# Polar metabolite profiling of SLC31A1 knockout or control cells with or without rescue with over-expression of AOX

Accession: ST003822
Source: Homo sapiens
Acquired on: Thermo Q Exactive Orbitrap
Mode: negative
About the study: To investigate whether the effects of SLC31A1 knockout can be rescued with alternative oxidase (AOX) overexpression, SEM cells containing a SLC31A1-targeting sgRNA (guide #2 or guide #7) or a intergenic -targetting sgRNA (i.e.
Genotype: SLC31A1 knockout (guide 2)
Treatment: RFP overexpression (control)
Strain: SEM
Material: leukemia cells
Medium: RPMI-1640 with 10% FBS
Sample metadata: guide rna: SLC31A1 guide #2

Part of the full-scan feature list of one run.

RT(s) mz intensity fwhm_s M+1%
300 278.983 3.1e6 17 -
300 243.985 1.8e6 9 -
300 108.003 1.7e6 30 -
301 243.989 1.9e6 28 -
302 394.993 1.2e7 10 -
302 135.986 7.4e6 113 -
302 258.092 6.5e6 3 -
302 241.975 2.1e6 6 -
302 197.006 2.1e6 6 -
302 234.985 2.0e6 15 -
302 141.985 2.0e6 6 -
303 258.004 6.2e6 85 -
303 394.750 2.6e6 4 -
303 257.937 1.9e6 6 -
303 309.985 8.3e6 85 -
303 201.002 2.0e6 19 -
305 232.986 3.8e6 6 -
305 198.002 3.3e6 39 -
305 168.046 2.1e6 15 -
306 277.991 3.1e6 16 -
306 257.873 6.1e6 12 -
306 197.977 2.5e6 6 -
308 123.994 4.4e6 9 -
308 394.759 3.5e6 6 -
308 153.989 3.1e6 16 -
308 139.023 2.5e6 36 -
308 112.987 1.8e6 10 -
308 353.975 1.8e6 27 -
308 241.975 1.6e6 9 -
309 277.996 3.2e6 7 -
311 156.001 1.9e6 12 -
312 228.013 3.1e7 13 11
312 758.972 6.2e6 12 27
312 147.015 2.0e6 4 -
313 245.016 3.1e6 8 -
313 275.014 2.0e7 9 10
313 362.994 1.6e7 9 14
313 269.039 9.7e6 9 16
313 272.002 8.0e6 7 -
313 198.015 6.6e6 9 -
313 258.092 3.8e6 6 -
313 395.175 2.9e6 6 -
313 257.866 1.9e6 2 -
313 199.022 1.6e6 7 -
315 80.965 2.9e6 18 -
316 89.024 2.6e7 7 4
319 106.996 1.9e6 16 -
321 153.993 4.0e6 6 -
322 394.897 1.6e6 7 -
322 94.981 2.4e6 31 -
324 154.985 3.1e6 62 -
325 148.994 9.9e6 35 -
328 395.036 1.8e6 9 -
330 394.987 3.2e6 7 -
333 257.967 4.5e6 9 -
333 258.091 1.8e6 6 -
334 89.024 2.5e7 7 -
337 142.999 2.0e6 7 -
337 137.105 1.7e6 38 -
338 395.036 1.7e6 14 -
339 257.996 4.2e6 22 -
339 394.987 2.5e6 10 -
339 427.942 2.3e6 39 -
340 177.041 3.6e6 24 -
342 89.024 2.4e7 7 -
343 139.989 5.4e6 10 -
345 129.020 8.0e6 31 -
347 130.087 3.9e6 44 -
347 233.031 2.9e6 27 -
349 190.036 2.4e6 24 -
349 191.020 1.9e6 34 -
350 111.009 2.1e6 46 -
352 426.938 1.4e7 43 -
352 142.999 3.1e6 32 -
352 99.009 2.8e6 31 -
352 112.988 2.0e6 28 -
353 138.002 3.0e6 143 -
353 395.000 1.8e6 10 -
355 181.992 3.9e6 137 -
355 153.992 2.3e6 18 -
359 428.934 1.7e6 32 -
359 139.989 4.5e6 7 -
364 257.996 3.2e6 10 -
365 122.991 1.2e7 21 9
366 257.960 2.0e6 30 -
366 395.036 1.7e6 6 -
368 258.000 1.6e6 9 -
370 395.000 2.3e6 10 -
371 394.897 1.8e6 19 -
371 153.992 2.7e6 16 -
372 394.913 5.1e6 14 -
372 395.008 3.4e6 20 -
372 395.948 2.3e6 14 -
373 139.989 4.5e6 7 -
376 394.931 2.4e6 28 -
376 98.743 2.0e6 25 -
379 139.989 4.9e6 9 -
379 257.971 2.9e6 10 -
379 230.982 2.1e6 8 -
382 153.992 1.8e6 13 -
